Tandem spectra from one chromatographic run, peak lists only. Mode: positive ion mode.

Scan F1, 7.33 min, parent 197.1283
Very strong (>70%)	197.1273
Medium (10-30%)	169.1368

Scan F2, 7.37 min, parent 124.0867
Very strong (>70%)	124.0880
Medium (10-30%)	107.0496

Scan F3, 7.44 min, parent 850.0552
Very strong (>70%)	807.9988
Medium (10-30%)	676.9748
Weak (<10%)	319.9391; 369.9428; 388.9891; 451.9226; 563.9641; 655.9125; 807.8887; 809.0208

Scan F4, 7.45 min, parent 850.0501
Very strong (>70%)	808.0017
Strong (30-70%)	850.0432
Medium (10-30%)	193.9955; 213.1444; 227.9221; 248.9176; 563.9664; 620.5355; 676.0023; 809.0080

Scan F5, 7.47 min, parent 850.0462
Very strong (>70%)	807.9954
Strong (30-70%)	850.0578
Medium (10-30%)	236.9605; 328.9711; 359.9475; 580.8566; 583.9740; 675.9837
Weak (<10%)	287.9897; 655.9710

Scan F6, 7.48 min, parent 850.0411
Very strong (>70%)	808.0117
Strong (30-70%)	850.0482
Medium (10-30%)	174.9984; 175.9981; 228.8815; 299.9250; 431.9435; 675.9678; 676.0151; 809.0231

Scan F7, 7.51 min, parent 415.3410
Very strong (>70%)	88.0502; 95.0904; 413.2970
Strong (30-70%)	123.1155; 131.0712; 137.1350; 267.2515; 370.0234; 372.1960

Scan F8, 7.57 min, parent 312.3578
Very strong (>70%)	312.3546
Medium (10-30%)	117.0427; 265.0759; 300.2521
Weak (<10%)	123.1194; 294.2194

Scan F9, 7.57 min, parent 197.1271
Very strong (>70%)	197.1255
Medium (10-30%)	98.0695; 181.1074
Weak (<10%)	91.0566; 169.1257; 169.1392; 181.1920

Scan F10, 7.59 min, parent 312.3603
Very strong (>70%)	312.3603
Medium (10-30%)	152.0767; 154.0719; 212.0764; 237.0577; 265.1288; 296.2567; 310.0567
Weak (<10%)	124.0445; 270.2808

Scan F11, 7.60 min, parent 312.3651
Very strong (>70%)	82.9456; 131.0724; 227.0717
Strong (30-70%)	297.2430

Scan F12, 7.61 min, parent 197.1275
Very strong (>70%)	197.1255
Medium (10-30%)	91.0567; 130.9158; 169.1230
Weak (<10%)	140.0670

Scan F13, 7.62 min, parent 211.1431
Very strong (>70%)	211.1409
Medium (10-30%)	98.0573; 183.1500
Weak (<10%)	155.1553

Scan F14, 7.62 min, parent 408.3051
Very strong (>70%)	236.1646; 250.1774
Strong (30-70%)	266.1758
Medium (10-30%)	81.0203; 164.0982; 178.1114; 206.1436; 221.1747; 362.3095; 406.2392

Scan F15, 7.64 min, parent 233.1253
Very strong (>70%)	233.1226
Medium (10-30%)	123.0281; 217.1151
Weak (<10%)	217.1890

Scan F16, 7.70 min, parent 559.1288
Very strong (>70%)	559.1258
Medium (10-30%)	299.0653
Weak (<10%)	80.9437; 115.0752; 224.0648; 292.2502; 372.1086; 373.1012; 375.0775; 557.4890

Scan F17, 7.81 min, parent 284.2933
Very strong (>70%)	245.1009; 265.2581
Strong (30-70%)	162.0566
Medium (10-30%)	228.2273

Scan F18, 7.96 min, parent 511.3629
Very strong (>70%)	511.3552
Strong (30-70%)	381.2869
Medium (10-30%)	175.1318; 256.2647; 377.2558; 457.2173; 509.2319
Weak (<10%)	508.9354

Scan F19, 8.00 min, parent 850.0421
Very strong (>70%)	807.9738; 808.0110
Strong (30-70%)	809.0078
Medium (10-30%)	175.9916; 223.9287; 319.9069; 566.9484; 675.9748; 808.9630; 810.0282

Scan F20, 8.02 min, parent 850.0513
Very strong (>70%)	808.0082
Strong (30-70%)	850.0399
Medium (10-30%)	236.9577; 237.9485; 317.8909; 339.9279; 543.9272; 675.9691; 807.8315; 809.0193

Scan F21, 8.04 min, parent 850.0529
Very strong (>70%)	807.9985
Medium (10-30%)	228.9042; 339.9313; 347.9857; 543.9482; 618.0417; 675.9521; 807.8873; 809.9809; 850.0477

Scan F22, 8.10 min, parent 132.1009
Very strong (>70%)	132.0997
Strong (30-70%)	86.0971
Medium (10-30%)	121.9644

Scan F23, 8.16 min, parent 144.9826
Very strong (>70%)	144.9848
Medium (10-30%)	103.9475; 121.9641
Weak (<10%)	103.9628; 111.8423; 115.9575

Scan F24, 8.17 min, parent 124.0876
Very strong (>70%)	124.0880
Medium (10-30%)	123.0943; 123.9739; 124.0410
Weak (<10%)	124.0580

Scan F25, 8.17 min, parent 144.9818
Very strong (>70%)	144.9845
Strong (30-70%)	121.9685

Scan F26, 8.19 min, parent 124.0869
Very strong (>70%)	124.0868
Medium (10-30%)	124.0404

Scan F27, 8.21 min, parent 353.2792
Very strong (>70%)	230.0490; 261.0797; 351.2503; 351.2888
Strong (30-70%)	253.2303; 351.1753
Medium (10-30%)	209.0531; 332.3021; 334.9179; 351.0345

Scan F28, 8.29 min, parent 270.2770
Very strong (>70%)	270.2737
Medium (10-30%)	124.0692; 252.1963
Weak (<10%)	228.2174; 237.0522; 242.9641

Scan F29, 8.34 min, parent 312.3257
Very strong (>70%)	186.1857; 191.1788; 268.2730; 270.2656
Strong (30-70%)	99.8803; 310.2979

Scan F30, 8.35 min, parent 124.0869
Very strong (>70%)	124.0877
Medium (10-30%)	124.0662
Weak (<10%)	123.0904; 123.8079

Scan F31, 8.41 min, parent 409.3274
Very strong (>70%)	409.3299
Weak (<10%)	393.3072

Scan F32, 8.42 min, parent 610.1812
Very strong (>70%)	299.0638; 355.0716; 610.1747
Strong (30-70%)	149.0496; 266.9986; 285.0126; 356.0630; 373.0722; 577.1052
Medium (10-30%)	268.9911

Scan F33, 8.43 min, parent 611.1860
Very strong (>70%)	285.0077; 355.0658
Strong (30-70%)	221.0878; 239.0758; 239.0990; 287.0069; 299.0557; 356.0647; 357.0674; 415.0434

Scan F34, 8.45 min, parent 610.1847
Very strong (>70%)	355.0682
Strong (30-70%)	239.0947; 284.9944
Medium (10-30%)	221.0839; 240.0994; 299.0771; 356.0677; 357.0663; 372.2431; 401.0004

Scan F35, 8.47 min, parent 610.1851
Very strong (>70%)	355.0691
Strong (30-70%)	221.0781; 239.0991; 299.0641; 344.9740
Medium (10-30%)	241.0942; 267.1556; 300.0637; 400.9912; 418.9799

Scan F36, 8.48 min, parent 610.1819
Very strong (>70%)	355.0727
Strong (30-70%)	239.0873; 281.0611; 285.0078; 299.0636; 344.9748; 356.0701; 373.0723; 415.0251; 610.1840

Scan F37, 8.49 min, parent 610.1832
Very strong (>70%)	355.0673; 610.1887
Strong (30-70%)	284.9977; 373.0716
Medium (10-30%)	239.1021; 281.0546; 299.0591; 301.0450; 356.0796; 578.1204

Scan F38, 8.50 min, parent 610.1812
Very strong (>70%)	355.0665; 610.1843
Strong (30-70%)	356.0716
Medium (10-30%)	239.0974; 285.0080; 299.0474; 357.0681; 415.0419; 418.9833; 489.0625

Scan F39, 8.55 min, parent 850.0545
Very strong (>70%)	807.9993
Medium (10-30%)	247.9196; 431.9444; 559.4603; 655.9520; 675.9890; 808.9775; 850.0594
Weak (<10%)	250.9106; 678.2990

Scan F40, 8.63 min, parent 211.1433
Very strong (>70%)	211.1405
Medium (10-30%)	154.0738

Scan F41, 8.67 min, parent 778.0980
Very strong (>70%)	693.9897
Medium (10-30%)	183.0695; 245.9344; 267.9937; 297.9370; 348.9696; 427.0939; 429.9474; 694.9838; 736.0441

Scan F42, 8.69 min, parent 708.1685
Very strong (>70%)	708.1686
Medium (10-30%)	132.1066; 225.0442; 285.0170; 297.0877; 299.0072; 343.9979; 358.0678; 447.1192; 706.2174

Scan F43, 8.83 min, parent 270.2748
Very strong (>70%)	270.2771
Weak (<10%)	85.0978; 137.1332; 142.1258; 217.1839

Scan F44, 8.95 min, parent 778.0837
Very strong (>70%)	693.9886
Strong (30-70%)	736.0359; 778.0726
Medium (10-30%)	297.9385; 349.2404; 357.9525; 371.1071; 372.1133; 579.3099; 694.9959

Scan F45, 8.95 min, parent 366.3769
Very strong (>70%)	95.0850; 97.1050; 114.0956; 349.3400
Strong (30-70%)	170.1525; 224.9828; 261.2614; 268.2554; 296.2981; 324.3273

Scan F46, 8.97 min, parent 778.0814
Very strong (>70%)	693.9985
Strong (30-70%)	541.9722
Medium (10-30%)	225.0625; 245.9352; 269.0674; 341.9792; 371.1076; 441.3016; 448.1090; 561.9503

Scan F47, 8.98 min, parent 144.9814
Very strong (>70%)	121.9659; 144.9807
Weak (<10%)	104.8698

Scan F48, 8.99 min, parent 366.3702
Very strong (>70%)	366.3658
Medium (10-30%)	114.0866; 151.1469; 174.0357; 179.1734; 226.2130; 263.0440; 331.3299; 349.3546; 350.3278

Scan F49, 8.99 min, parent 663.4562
Very strong (>70%)	663.4634
Strong (30-70%)	327.0828; 383.1419; 439.1980; 440.2090; 495.2544; 496.2666; 551.3259; 607.3798
Medium (10-30%)	552.3153

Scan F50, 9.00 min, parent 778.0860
Very strong (>70%)	693.9876
Medium (10-30%)	245.9175; 327.0889; 371.0944; 432.0842; 448.0394; 541.9661; 693.8625; 694.9630; 776.5537

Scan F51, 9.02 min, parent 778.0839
Very strong (>70%)	693.9954
Medium (10-30%)	114.0926; 116.1071; 219.1091; 235.9639; 317.9411; 346.9596; 409.9521; 561.9662; 778.0851

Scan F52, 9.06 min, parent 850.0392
Very strong (>70%)	807.9971
Medium (10-30%)	675.9673; 685.4307; 808.9918; 850.0373
Weak (<10%)	175.9851; 324.9269; 359.9412; 411.9400; 563.9651

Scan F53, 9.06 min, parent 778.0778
Very strong (>70%)	693.9861
Strong (30-70%)	299.0603; 371.0992
Medium (10-30%)	243.9254; 337.9281; 356.0785; 357.0698; 439.2095; 446.1118; 693.9159

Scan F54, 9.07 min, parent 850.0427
Very strong (>70%)	808.0026
Strong (30-70%)	850.0392
Medium (10-30%)	171.9736; 175.9797; 431.9465; 451.8651; 523.9685; 675.9699; 807.9302; 809.0067

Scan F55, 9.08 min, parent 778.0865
Very strong (>70%)	371.1001
Strong (30-70%)	285.0055; 355.0678; 359.0290; 429.0894; 693.9827
Medium (10-30%)	297.0813; 373.0881; 445.1116; 778.0781

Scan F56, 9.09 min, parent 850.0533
Very strong (>70%)	807.9947
Strong (30-70%)	675.9894; 809.0201; 850.0584
Medium (10-30%)	190.1135; 245.9297; 249.8841; 319.9337; 807.8900; 810.0180

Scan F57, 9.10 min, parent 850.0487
Very strong (>70%)	808.0022
Strong (30-70%)	850.0477
Medium (10-30%)	808.9938; 809.0117
Weak (<10%)	339.9459; 431.9557; 543.9633; 563.9656; 675.9872; 807.8567

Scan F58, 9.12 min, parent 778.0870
Very strong (>70%)	371.0979; 429.9435; 694.0018
Strong (30-70%)	223.0652; 297.0849; 355.0657; 503.1022; 693.8860; 736.0381; 737.0233

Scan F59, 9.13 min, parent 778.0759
Very strong (>70%)	694.0018
Strong (30-70%)	693.9454; 736.0274
Medium (10-30%)	356.0697; 357.0633; 371.1043; 373.1084; 519.1193; 664.4407; 694.9841

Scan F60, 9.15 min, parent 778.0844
Very strong (>70%)	693.9902
Strong (30-70%)	371.1006; 736.0067; 736.0571; 778.0837
Medium (10-30%)	225.9218; 371.0673; 390.9559; 445.1284; 449.9622

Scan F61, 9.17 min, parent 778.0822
Very strong (>70%)	693.9962
Strong (30-70%)	693.9472
Medium (10-30%)	189.0168; 190.9113; 243.9501; 263.9450; 299.0648; 371.1001; 735.9996; 736.0485

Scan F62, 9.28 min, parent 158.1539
Very strong (>70%)	158.1535
Weak (<10%)	116.1015

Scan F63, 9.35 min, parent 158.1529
Very strong (>70%)	158.1528
Medium (10-30%)	117.9591

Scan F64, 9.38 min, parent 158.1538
Very strong (>70%)	158.1532
Medium (10-30%)	103.0474

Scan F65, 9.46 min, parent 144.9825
Very strong (>70%)	144.9805
Strong (30-70%)	121.9668
Medium (10-30%)	88.0780
Weak (<10%)	122.9729

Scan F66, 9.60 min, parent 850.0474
Very strong (>70%)	808.0019
Strong (30-70%)	850.0389
Medium (10-30%)	204.1505; 226.9999; 355.0633; 357.0589; 359.0360; 372.1159; 808.9877
Weak (<10%)	358.9856

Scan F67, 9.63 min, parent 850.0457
Very strong (>70%)	808.0003
Strong (30-70%)	850.0453
Medium (10-30%)	451.9394; 675.9838; 807.7885; 807.8795; 808.9556; 809.0165; 809.9895
Weak (<10%)	371.1136

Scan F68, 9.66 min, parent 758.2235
Very strong (>70%)	299.0629; 758.2138
Strong (30-70%)	503.1164
Medium (10-30%)	239.0912; 359.0354; 370.1237; 429.0789; 447.0983; 504.1110; 505.0919

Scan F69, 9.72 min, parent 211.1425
Very strong (>70%)	98.0642; 183.1477
Strong (30-70%)	82.9443; 154.0682; 182.9894; 195.0784

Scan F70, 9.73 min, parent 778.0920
Very strong (>70%)	693.9923
Strong (30-70%)	736.0306
Medium (10-30%)	85.0833; 219.2130; 233.9762; 295.9377; 297.9279; 326.1039; 694.9905; 737.0186

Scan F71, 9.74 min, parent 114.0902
Very strong (>70%)	114.0897
Medium (10-30%)	86.0700

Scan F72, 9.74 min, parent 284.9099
Very strong (>70%)	261.8908
Strong (30-70%)	263.8919; 279.9026
Medium (10-30%)	123.0772; 234.8971; 243.8912; 257.7438; 261.8625; 262.8796; 283.1902

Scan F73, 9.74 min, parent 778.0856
Very strong (>70%)	694.0086
Medium (10-30%)	355.0675; 400.9623; 429.9365; 449.9518; 451.9676; 460.9077; 504.1063; 693.9175; 736.0239

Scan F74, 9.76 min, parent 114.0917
Very strong (>70%)	114.0925
Medium (10-30%)	114.0491

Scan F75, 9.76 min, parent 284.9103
Very strong (>70%)	261.8927; 279.9051
Strong (30-70%)	202.8616; 233.9021; 238.8598; 251.9160; 263.8858
Medium (10-30%)	167.0357; 248.2561; 249.1877

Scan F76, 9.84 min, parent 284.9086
Very strong (>70%)	261.8974
Medium (10-30%)	184.0999; 220.8775; 228.8867; 243.8632; 243.8864; 256.8753; 262.8961; 279.9095; 281.8978

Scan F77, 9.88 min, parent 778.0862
Very strong (>70%)	693.9789
Medium (10-30%)	211.1387; 280.9199; 317.9610; 355.0588; 521.9602; 624.8940; 694.9885; 736.0358; 778.0885

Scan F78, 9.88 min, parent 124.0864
Very strong (>70%)	124.0861
Weak (<10%)	108.3814

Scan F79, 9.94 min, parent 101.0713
Very strong (>70%)	101.0727
Medium (10-30%)	101.1178
Weak (<10%)	100.1214

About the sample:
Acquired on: maXis
Run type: blank
Dataset: Staphylococcus healthy skin isolates
